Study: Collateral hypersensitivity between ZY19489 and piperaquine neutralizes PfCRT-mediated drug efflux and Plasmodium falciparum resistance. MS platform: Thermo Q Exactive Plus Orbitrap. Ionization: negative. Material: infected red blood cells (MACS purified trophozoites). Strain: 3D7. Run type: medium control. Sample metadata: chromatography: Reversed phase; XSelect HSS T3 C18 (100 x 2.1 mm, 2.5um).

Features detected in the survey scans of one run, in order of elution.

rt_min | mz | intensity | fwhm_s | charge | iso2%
17.84 | 346.186 | 2.1e5 | 8 | 1 | -
17.84 | 404.169 | 1.9e5 | 8 | - | -
17.84 | 403.173 | 1.9e5 | 8 | 1 | -
17.84 | 566.455 | 1.2e5 | 5 | 1 | -
17.84 | 523.340 | 1.1e5 | 8 | 1 | -
17.84 | 336.177 | 9.8e4 | 15 | - | -
17.84 | 327.194 | 8.8e4 | 16 | - | -
17.84 | 335.248 | 7.8e4 | 10 | - | -
17.84 | 511.340 | 7.3e4 | 8 | - | -
17.84 | 267.172 | 6.6e4 | 10 | - | -
17.85 | 360.162 | 4.7e5 | 6 | 1 | -
17.85 | 436.319 | 4.1e5 | 5 | 1 | -
17.85 | 330.178 | 3.6e5 | 8 | - | -
17.85 | 288.163 | 3.3e5 | 6 | - | -
17.85 | 610.319 | 2.3e5 | 5 | - | -
17.85 | 385.272 | 2.1e5 | 7 | 1 | -
17.85 | 386.256 | 1.7e5 | 6 | 1 | -
17.85 | 293.140 | 1.6e5 | 8 | 1 | 16
17.85 | 439.283 | 1.6e5 | 5 | 1 | -
17.85 | 527.407 | 1.5e5 | 5 | 1 | -
17.85 | 400.235 | 1.3e5 | 8 | 1 | -
17.85 | 450.299 | 1.3e5 | 5 | 1 | -
17.85 | 509.324 | 1.2e5 | 5 | 1 | -
17.85 | 467.277 | 1.2e5 | 5 | 1 | -
17.85 | 324.123 | 1.1e5 | 6 | - | -
17.85 | 520.293 | 1.1e5 | 4 | 1 | -
17.85 | 467.313 | 1.0e5 | 6 | 1 | -
17.85 | 399.251 | 8.8e4 | 7 | - | -
17.85 | 483.308 | 8.3e4 | 6 | 1 | -
17.85 | 466.330 | 7.4e4 | 5 | - | -
17.85 | 454.328 | 7.4e4 | 7 | - | -
17.85 | 358.170 | 7.3e4 | 6 | - | -
17.85 | 446.074 | 7.3e4 | 9 | - | -
17.85 | 329.117 | 7.2e4 | 6 | - | -
17.85 | 287.167 | 6.9e4 | 5 | - | -
17.85 | 495.309 | 6.9e4 | 7 | - | -
17.86 | 455.313 | 5.9e5 | 8 | 1 | -
17.86 | 424.092 | 5.0e5 | 7 | 1 | -
17.86 | 525.355 | 4.6e5 | 6 | 1 | 5
17.86 | 262.122 | 4.0e5 | 7 | 1 | 36
17.86 | 359.166 | 3.4e5 | 6 | 1 | 16
17.86 | 611.315 | 2.1e5 | 5 | 1 | -
17.86 | 526.423 | 1.7e5 | 6 | 1 | -
17.86 | 473.324 | 1.7e5 | 7 | 1 | -
17.86 | 413.306 | 1.6e5 | 6 | - | -
17.86 | 552.439 | 1.4e5 | 6 | 1 | -
17.86 | 471.308 | 1.2e5 | 8 | 1 | -
17.86 | 459.308 | 9.6e4 | 6 | - | -
17.86 | 345.189 | 9.4e4 | 8 | - | -
17.86 | 522.356 | 9.0e4 | 5 | 1 | -
17.86 | 410.142 | 8.4e4 | 7 | - | -
17.86 | 290.159 | 8.3e4 | 7 | - | -
17.86 | 609.323 | 7.8e4 | 5 | - | -
17.86 | 724.415 | 7.8e4 | 5 | 1 | -
17.86 | 494.324 | 7.7e4 | 5 | - | -
17.86 | 567.308 | 7.4e4 | 5 | - | -
17.86 | 413.314 | 7.4e4 | 6 | - | -
17.86 | 566.312 | 7.3e4 | 4 | - | -
17.86 | 441.298 | 7.3e4 | 11 | - | -
17.87 | 366.140 | 2.6e5 | 7 | 1 | -
17.87 | 636.497 | 9.1e4 | 6 | 1 | -
17.87 | 471.345 | 8.3e4 | 6 | 1 | -
17.87 | 257.151 | 7.1e4 | 8 | - | -
17.87 | 401.177 | 7.0e4 | 7 | - | -
17.87 | 402.175 | 6.5e4 | 8 | - | -
17.88 | 385.308 | 6.1e5 | 11 | 1 | -
17.88 | 359.292 | 5.4e5 | 11 | 1 | -
17.88 | 284.104 | 3.1e5 | 7 | 1 | 29
17.88 | 361.264 | 2.5e5 | 9 | 1 | 33
17.88 | 299.271 | 2.3e5 | 10 | 1 | -
17.88 | 384.135 | 6.5e4 | 9 | - | -
17.89 | 439.319 | 1.8e5 | 9 | 1 | -
17.90 | 423.288 | 2.2e5 | 7 | 1 | -
17.90 | 442.207 | 1.4e5 | 4 | 1 | -
17.90 | 437.303 | 1.1e5 | 5 | 1 | -
17.90 | 294.244 | 6.2e4 | 8 | - | -
17.91 | 457.329 | 3.4e5 | 6 | 1 | -
17.91 | 406.280 | 1.5e5 | 8 | 1 | -
17.91 | 294.133 | 1.4e5 | 11 | - | -
17.91 | 296.260 | 1.1e5 | 7 | 1 | -
17.91 | 405.284 | 7.8e4 | 7 | - | -
17.91 | 271.019 | 6.1e4 | 5 | - | -
17.92 | 275.075 | 1.4e5 | 6 | 1 | -
17.92 | 286.130 | 7.5e4 | 7 | - | -
17.92 | 403.298 | 6.2e4 | 7 | - | -
17.93 | 306.193 | 1.2e5 | 19 | 1 | -
17.94 | 353.282 | 5.8e5 | 7 | 1 | -
17.94 | 507.345 | 2.9e5 | 6 | 1 | -
17.94 | 398.032 | 2.8e5 | 6 | 1 | -
17.94 | 465.298 | 1.2e5 | 7 | 1 | -
17.94 | 293.115 | 8.6e4 | 5 | - | -
17.94 | 321.154 | 7.9e4 | 6 | - | -
17.94 | 266.154 | 6.6e4 | 7 | - | -
17.95 | 499.304 | 4.6e5 | 6 | 1 | 4
17.95 | 427.319 | 8.2e4 | 8 | 1 | -
17.95 | 271.131 | 7.1e4 | 5 | - | -
17.97 | 284.151 | 1.2e5 | 23 | 1 | -
17.97 | 388.319 | 6.3e4 | 6 | - | -
17.98 | 264.161 | 2.8e5 | 7 | 1 | -
17.98 | 298.167 | 2.6e5 | 13 | 1 | -
17.98 | 316.169 | 2.5e5 | 8 | 1 | 33
17.98 | 324.183 | 1.9e5 | 7 | 1 | -
17.98 | 306.149 | 1.5e5 | 9 | 1 | -
17.98 | 252.088 | 1.2e5 | 5 | 1 | -
17.98 | 310.240 | 1.0e5 | 7 | 1 | -
17.98 | 284.115 | 6.9e4 | 6 | - | -
17.98 | 318.157 | 6.9e4 | 6 | - | -
17.99 | 290.154 | 8.1e4 | 6 | - | -
18.00 | 277.170 | 9.5e4 | 8 | - | -
18.01 | 253.157 | 6.0e5 | 7 | 1 | -
18.02 | 359.256 | 1.7e5 | 25 | 1 | -
18.02 | 290.117 | 1.0e5 | 8 | - | -
18.03 | 318.185 | 6.3e5 | 6 | 1 | 32
18.03 | 293.140 | 2.0e5 | 6 | 1 | -
18.03 | 509.361 | 1.7e5 | 7 | 1 | -
18.03 | 355.261 | 1.3e5 | 18 | 1 | -
18.03 | 375.279 | 1.1e5 | 10 | 1 | 26
18.03 | 329.117 | 8.9e4 | 6 | 1 | 35
18.04 | 351.266 | 4.0e5 | 6 | 1 | -
18.08 | 258.127 | 8.7e4 | 6 | - | -
18.08 | 376.160 | 7.1e4 | 5 | - | -
18.08 | 291.172 | 6.5e4 | 7 | - | -
18.09 | 292.177 | 7.0e5 | 8 | 1 | -
18.09 | 282.244 | 1.9e5 | 7 | 1 | -
18.09 | 342.193 | 1.3e5 | 9 | - | -
18.09 | 453.371 | 8.3e4 | 7 | - | -
18.10 | 282.172 | 4.8e5 | 21 | 1 | -
18.10 | 318.149 | 1.6e5 | 7 | 1 | 34
18.11 | 257.140 | 7.0e4 | 6 | - | -
18.11 | 268.133 | 6.9e4 | 8 | - | -
18.11 | 321.149 | 6.5e4 | 4 | - | -
18.12 | 406.280 | 5.2e5 | 5 | 1 | -
18.12 | 405.283 | 2.4e5 | 6 | 1 | 40
18.12 | 382.258 | 9.8e4 | 5 | 1 | -
18.12 | 328.287 | 7.6e4 | 7 | - | -
18.12 | 396.243 | 7.4e4 | 7 | - | -
18.13 | 351.034 | 3.7e5 | 5 | 1 | -
18.13 | 319.216 | 8.8e4 | 11 | 1 | -
18.14 | 326.234 | 1.4e5 | 8 | 1 | -
18.14 | 370.224 | 1.4e5 | 6 | 1 | -
18.14 | 360.240 | 1.1e5 | 16 | - | -
18.14 | 269.151 | 9.3e4 | 6 | - | -
18.14 | 319.138 | 6.9e4 | 5 | - | -
18.15 | 316.177 | 2.9e5 | 6 | 1 | -
18.15 | 404.228 | 1.5e5 | 5 | 1 | -
18.15 | 336.196 | 1.1e5 | 14 | - | -
18.15 | 517.423 | 8.4e4 | 5 | - | -
18.15 | 321.154 | 7.7e4 | 6 | - | -
18.15 | 403.231 | 6.9e4 | 5 | - | -
18.16 | 353.049 | 1.4e5 | 6 | 1 | -
18.16 | 567.475 | 9.6e4 | 5 | 1 | -
18.16 | 541.423 | 7.4e4 | 5 | - | -
18.17 | 343.261 | 4.7e5 | 11 | 1 | -
18.17 | 301.214 | 1.8e5 | 8 | 1 | -
18.17 | 443.386 | 1.6e5 | 6 | 1 | -
18.17 | 511.412 | 1.3e5 | 6 | 1 | -
18.17 | 342.219 | 1.1e5 | 11 | - | -
18.17 | 404.300 | 7.9e4 | 7 | - | -
18.18 | 366.263 | 7.4e5 | 8 | 1 | 4
18.18 | 348.165 | 7.1e5 | 6 | 1 | 3
18.18 | 389.288 | 6.5e5 | 6 | 1 | 41
18.18 | 569.527 | 6.1e5 | 5 | 1 | 7
18.18 | 317.209 | 2.1e5 | 6 | 1 | -
18.18 | 591.509 | 1.8e5 | 5 | 1 | -
18.18 | 320.237 | 1.5e5 | 6 | 1 | 35
18.18 | 352.247 | 1.1e5 | 8 | - | -
18.18 | 285.259 | 1.1e5 | 7 | - | -
18.18 | 541.350 | 1.1e5 | 5 | 1 | -
18.18 | 388.292 | 8.9e4 | 6 | - | -
18.18 | 482.206 | 8.9e4 | 6 | - | -
18.18 | 318.193 | 8.7e4 | 8 | - | -
18.18 | 369.277 | 8.5e4 | 11 | - | -
18.18 | 542.454 | 7.4e4 | 5 | - | -
18.18 | 543.439 | 7.1e4 | 5 | - | -
18.18 | 527.407 | 7.1e4 | 6 | 1 | -
18.18 | 376.157 | 6.6e4 | 6 | - | -
18.18 | 360.293 | 6.6e4 | 6 | - | -
18.19 | 347.169 | 3.3e5 | 7 | 1 | 28
18.19 | 257.188 | 1.3e5 | 11 | - | -
18.19 | 371.060 | 1.0e5 | 5 | - | -
18.19 | 485.288 | 9.0e4 | 5 | - | -
18.20 | 428.314 | 4.8e5 | 8 | 1 | -
18.20 | 278.154 | 3.1e5 | 5 | 1 | 29
18.20 | 485.324 | 2.0e5 | 4 | 1 | -
18.20 | 527.444 | 1.9e5 | 4 | 1 | -
18.20 | 347.205 | 1.6e5 | 6 | - | -
18.20 | 332.165 | 1.2e5 | 11 | - | -
18.21 | 348.201 | 3.4e5 | 5 | 1 | -
18.21 | 485.360 | 7.1e4 | 5 | - | -
18.22 | 513.428 | 5.2e5 | 7 | 1 | 5
18.22 | 466.293 | 2.3e5 | 5 | 1 | -
18.22 | 259.122 | 2.6e5 | 5 | 1 | 33
18.22 | 497.433 | 1.5e5 | 8 | 1 | -
18.22 | 466.330 | 9.2e4 | 5 | 1 | -
18.22 | 471.345 | 8.6e4 | 5 | - | -
18.23 | 264.138 | 2.1e5 | 7 | 1 | 35
18.23 | 447.299 | 1.5e5 | 5 | 1 | -
18.24 | 312.182 | 4.4e5 | 15 | 1 | -
18.24 | 453.444 | 1.2e5 | 7 | 1 | -
18.25 | 348.159 | 1.4e5 | 7 | 1 | 32
18.25 | 565.460 | 1.3e5 | 7 | 1 | -
18.25 | 455.350 | 8.4e4 | 8 | 1 | -
18.25 | 383.256 | 7.3e4 | 10 | - | -
18.27 | 316.169 | 3.3e5 | 5 | 1 | 30
18.27 | 372.204 | 6.8e4 | 7 | - | -
18.27 | 387.324 | 6.4e4 | 5 | - | -
18.28 | 297.183 | 1.3e5 | 11 | - | -
18.28 | 415.355 | 7.8e4 | 8 | - | -
18.29 | 316.214 | 2.6e5 | 10 | 1 | -
18.29 | 262.977 | 2.2e5 | 5 | - | -
18.29 | 399.360 | 1.1e5 | 6 | - | -
18.29 | 299.235 | 8.8e4 | 15 | - | -
18.29 | 347.181 | 7.9e4 | 5 | - | -
18.30 | 298.944 | 2.9e5 | 5 | - | -
18.31 | 427.355 | 1.2e5 | 7 | 1 | -
18.32 | 284.152 | 2.8e5 | 6 | 1 | -
18.33 | 468.309 | 5.3e5 | 4 | 1 | -
18.33 | 450.299 | 4.8e5 | 6 | 1 | -
18.33 | 262.122 | 1.8e5 | 8 | - | -
18.33 | 439.319 | 1.8e5 | 7 | 1 | -
18.33 | 256.229 | 8.9e4 | 7 | - | -
18.33 | 289.169 | 6.4e4 | 6 | - | -
18.33 | 455.314 | 5.8e5 | 7 | 1 | 10
18.33 | 507.345 | 4.1e5 | 6 | 1 | -
18.33 | 424.092 | 4.1e5 | 7 | 1 | -
18.33 | 525.356 | 3.7e5 | 6 | 1 | -
18.33 | 480.345 | 3.5e5 | 5 | 1 | -
18.33 | 360.162 | 2.8e5 | 6 | 1 | -
18.33 | 359.166 | 2.3e5 | 6 | - | -
18.33 | 330.178 | 2.1e5 | 8 | - | -
18.33 | 404.169 | 1.5e5 | 6 | - | -
18.33 | 403.173 | 1.4e5 | 7 | - | -
18.33 | 457.329 | 1.4e5 | 5 | 1 | -
18.33 | 533.395 | 1.4e5 | 7 | 1 | -
18.33 | 610.319 | 1.4e5 | 5 | - | -
18.33 | 252.125 | 1.3e5 | 10 | - | -
18.33 | 469.293 | 1.3e5 | 6 | 1 | -
18.33 | 473.324 | 1.3e5 | 8 | 1 | -
18.33 | 540.366 | 1.1e5 | 6 | 1 | -
18.33 | 524.371 | 1.1e5 | 8 | 1 | -
18.33 | 539.335 | 1.0e5 | 7 | 1 | -
18.33 | 471.309 | 9.3e4 | 7 | - | -
18.33 | 386.256 | 9.2e4 | 8 | - | -
18.33 | 324.123 | 9.1e4 | 6 | - | -
18.33 | 493.329 | 8.8e4 | 7 | - | -
18.33 | 499.304 | 8.4e4 | 7 | 1 | -
18.33 | 481.293 | 7.1e4 | 6 | - | -
18.33 | 400.235 | 7.1e4 | 10 | - | -
18.33 | 410.142 | 7.1e4 | 6 | - | -
18.33 | 454.329 | 6.5e4 | 5 | - | -
18.34 | 322.134 | 2.8e5 | 7 | 1 | -
18.34 | 434.304 | 2.7e5 | 5 | 1 | -
18.34 | 456.309 | 2.5e5 | 4 | 1 | -
18.34 | 449.304 | 1.6e5 | 5 | 1 | 75
18.34 | 366.141 | 1.3e5 | 8 | - | -
18.34 | 611.315 | 1.3e5 | 5 | 1 | -
18.34 | 511.413 | 1.2e5 | 6 | 1 | -
18.34 | 511.340 | 1.1e5 | 8 | 1 | -
18.34 | 724.415 | 9.6e4 | 5 | 1 | -
18.34 | 497.325 | 9.0e4 | 6 | - | -
18.34 | 484.340 | 8.8e4 | 6 | - | -
18.34 | 761.619 | 7.8e4 | 4 | 1 | -
18.34 | 580.434 | 6.3e4 | 7 | - | -
18.35 | 284.104 | 2.7e5 | 8 | 1 | 32
18.35 | 485.324 | 1.5e5 | 5 | 1 | -
18.35 | 252.138 | 1.1e5 | 7 | - | -
18.35 | 485.342 | 9.6e4 | 6 | 1 | -
18.36 | 452.267 | 7.4e5 | 5 | 1 | -
18.36 | 443.314 | 5.2e5 | 5 | 1 | -
18.36 | 470.325 | 1.2e5 | 7 | - | -
18.36 | 529.350 | 7.8e4 | 7 | - | -
18.36 | 497.361 | 7.7e4 | 12 | - | -
18.36 | 526.387 | 7.4e4 | 7 | 1 | -
18.36 | 537.356 | 7.3e4 | 10 | - | -
18.36 | 538.351 | 7.2e4 | 7 | - | -
18.36 | 527.371 | 6.3e4 | 8 | - | -
18.37 | 258.135 | 7.6e5 | 5 | 1 | -
18.37 | 274.167 | 4.3e5 | 7 | 1 | -
18.37 | 267.172 | 1.2e5 | 7 | - | -
18.37 | 260.151 | 1.1e5 | 12 | - | -
18.37 | 509.324 | 8.9e4 | 8 | - | -
18.37 | 294.133 | 8.3e4 | 20 | - | -
18.37 | 334.167 | 7.5e4 | 13 | - | -
18.37 | 482.361 | 6.6e4 | 5 | - | -
18.37 | 541.351 | 6.2e4 | 9 | - | -
18.38 | 495.345 | 3.2e5 | 6 | 1 | -
18.39 | 469.329 | 5.8e5 | 9 | 1 | -
18.39 | 338.271 | 4.0e5 | 6 | 1 | -
18.39 | 282.136 | 1.1e5 | 11 | - | -
18.39 | 303.193 | 8.8e4 | 7 | - | -
18.39 | 364.197 | 8.4e4 | 6 | - | -
18.40 | 523.340 | 2.6e5 | 9 | 1 | -
18.40 | 555.330 | 9.1e4 | 4 | - | -
18.40 | 321.183 | 8.1e4 | 10 | - | -
18.40 | 340.177 | 7.4e4 | 45 | - | -
18.41 | 255.172 | 1.1e5 | 9 | - | -
18.41 | 329.217 | 8.4e4 | 10 | - | -
18.42 | 467.314 | 4.8e5 | 5 | 1 | -
18.42 | 352.287 | 6.4e4 | 6 | - | -
18.43 | 402.212 | 2.6e5 | 5 | 1 | -
18.43 | 483.345 | 1.6e5 | 5 | 1 | -
18.43 | 593.383 | 1.3e5 | 5 | 1 | -
18.43 | 401.216 | 1.3e5 | 5 | - | -
18.43 | 489.296 | 1.0e5 | 5 | - | -
18.43 | 358.278 | 8.5e4 | 5 | - | -
18.43 | 326.162 | 8.0e4 | 10 | - | -
18.43 | 522.356 | 7.1e4 | 12 | - | -
18.43 | 400.308 | 6.7e4 | 5 | - | -
18.43 | 347.212 | 6.6e4 | 9 | - | -
18.44 | 345.190 | 4.4e5 | 5 | 1 | 28
18.44 | 441.335 | 2.5e5 | 6 | 1 | -
18.44 | 455.351 | 2.3e5 | 5 | 1 | -
18.44 | 481.330 | 1.9e5 | 5 | 1 | -
18.44 | 367.298 | 1.7e5 | 6 | 1 | -
18.44 | 336.150 | 1.5e5 | 5 | - | -
18.44 | 304.169 | 1.3e5 | 8 | - | -
18.44 | 466.282 | 8.5e4 | 5 | - | -
18.44 | 353.050 | 8.1e4 | 9 | - | -
18.45 | 278.154 | 2.5e5 | 7 | 1 | 30
18.45 | 295.204 | 2.4e5 | 7 | 1 | -
18.45 | 322.165 | 2.1e5 | 5 | 1 | -
18.45 | 252.198 | 1.5e5 | 6 | - | -
18.45 | 328.287 | 1.3e5 | 7 | 1 | -
18.45 | 271.167 | 8.5e4 | 6 | - | -
18.45 | 260.187 | 7.0e4 | 6 | - | -
18.46 | 331.180 | 2.8e5 | 5 | 1 | 24
18.46 | 250.159 | 1.6e5 | 4 | - | -
18.46 | 321.196 | 9.2e4 | 7 | - | -
18.46 | 276.138 | 9.0e4 | 5 | - | -
18.46 | 356.282 | 6.7e4 | 5 | - | -
18.46 | 433.358 | 6.2e4 | 7 | - | -
18.46 | 252.156 | 6.1e4 | 4 | - | -
18.47 | 354.266 | 2.5e5 | 6 | 1 | -
18.47 | 439.356 | 1.5e5 | 7 | 1 | -
18.47 | 481.311 | 7.3e4 | 6 | - | -
18.47 | 334.186 | 6.6e4 | 5 | - | -
18.48 | 333.196 | 1.9e5 | 7 | 1 | 34
18.48 | 306.185 | 1.4e5 | 6 | - | -
18.48 | 362.199 | 1.2e5 | 7 | - | -
18.48 | 293.140 | 1.1e5 | 14 | - | -
18.48 | 285.183 | 9.1e4 | 14 | - | -
18.48 | 293.165 | 7.5e4 | 9 | - | -
18.48 | 340.287 | 7.4e4 | 7 | - | -
18.48 | 277.170 | 7.3e4 | 6 | - | -
18.48 | 391.311 | 6.6e4 | 6 | - | -
18.48 | 261.138 | 6.4e4 | 6 | - | -
18.50 | 277.133 | 1.8e5 | 4 | - | -
18.50 | 451.319 | 1.7e5 | 4 | 1 | -
18.50 | 290.135 | 1.0e5 | 8 | - | -
18.50 | 314.162 | 8.8e4 | 10 | - | -
18.50 | 495.418 | 7.8e4 | 6 | - | -
18.50 | 352.251 | 7.7e4 | 5 | - | -
18.50 | 468.309 | 7.7e4 | 6 | - | -
18.50 | 302.154 | 7.3e4 | 6 | - | -
18.50 | 280.133 | 6.8e4 | 5 | - | -
18.50 | 257.140 | 6.3e4 | 7 | - | -
18.51 | 301.178 | 3.8e5 | 6 | 1 | -
18.51 | 251.177 | 2.3e5 | 6 | 1 | -
18.51 | 304.177 | 2.0e5 | 7 | 1 | -
18.51 | 415.355 | 1.3e5 | 14 | - | -
18.52 | 282.949 | 4.9e5 | 4 | - | -
18.52 | 345.196 | 3.5e5 | 5 | 1 | 30
18.53 | 300.219 | 6.6e5 | 6 | 1 | -
18.53 | 293.188 | 1.1e5 | 7 | - | -
18.53 | 262.182 | 9.5e4 | 7 | - | -
18.53 | 360.186 | 9.2e4 | 5 | - | -
18.54 | 475.355 | 1.3e5 | 5 | 1 | -
18.54 | 292.154 | 1.2e5 | 4 | - | -
18.54 | 344.168 | 7.3e4 | 7 | - | -
18.54 | 343.171 | 6.5e4 | 7 | - | -
18.55 | 421.308 | 1.3e5 | 5 | 1 | -
18.55 | 326.215 | 1.1e5 | 7 | 1 | -
18.56 | 437.303 | 5.5e5 | 7 | 1 | -
18.56 | 352.177 | 2.8e5 | 7 | 1 | -
18.56 | 298.167 | 2.6e5 | 5 | 1 | -
18.57 | 267.208 | 1.8e5 | 7 | 1 | -
18.57 | 296.152 | 1.6e5 | 7 | - | -
18.57 | 438.287 | 1.1e5 | 4 | 1 | -
18.57 | 333.219 | 7.5e4 | 6 | - | -
18.58 | 475.280 | 2.0e5 | 5 | 1 | -
18.58 | 333.154 | 1.3e5 | 5 | - | -
18.58 | 368.318 | 1.1e5 | 7 | 1 | -
18.58 | 454.282 | 9.2e4 | 4 | - | -
18.58 | 495.382 | 8.3e4 | 7 | - | -
18.58 | 372.251 | 7.7e4 | 6 | - | -
18.58 | 312.230 | 7.4e4 | 6 | - | -
18.58 | 491.350 | 6.5e4 | 6 | - | -
18.59 | 453.298 | 6.4e5 | 5 | 1 | -
18.59 | 266.140 | 3.1e5 | 6 | 1 | -
18.59 | 334.175 | 1.3e5 | 5 | - | -
18.60 | 335.170 | 2.4e5 | 6 | - | -
18.60 | 455.314 | 2.2e5 | 6 | 1 | -
18.60 | 454.330 | 1.2e5 | 4 | - | -
18.60 | 518.313 | 1.0e5 | 5 | - | -
18.60 | 307.166 | 9.3e4 | 6 | - | -
18.60 | 456.298 | 6.2e4 | 6 | - | -
18.61 | 351.266 | 4.4e5 | 7 | 1 | -
18.61 | 509.361 | 2.0e5 | 6 | 1 | -
18.61 | 528.355 | 1.7e5 | 5 | 1 | -
18.61 | 278.153 | 1.3e5 | 8 | - | -
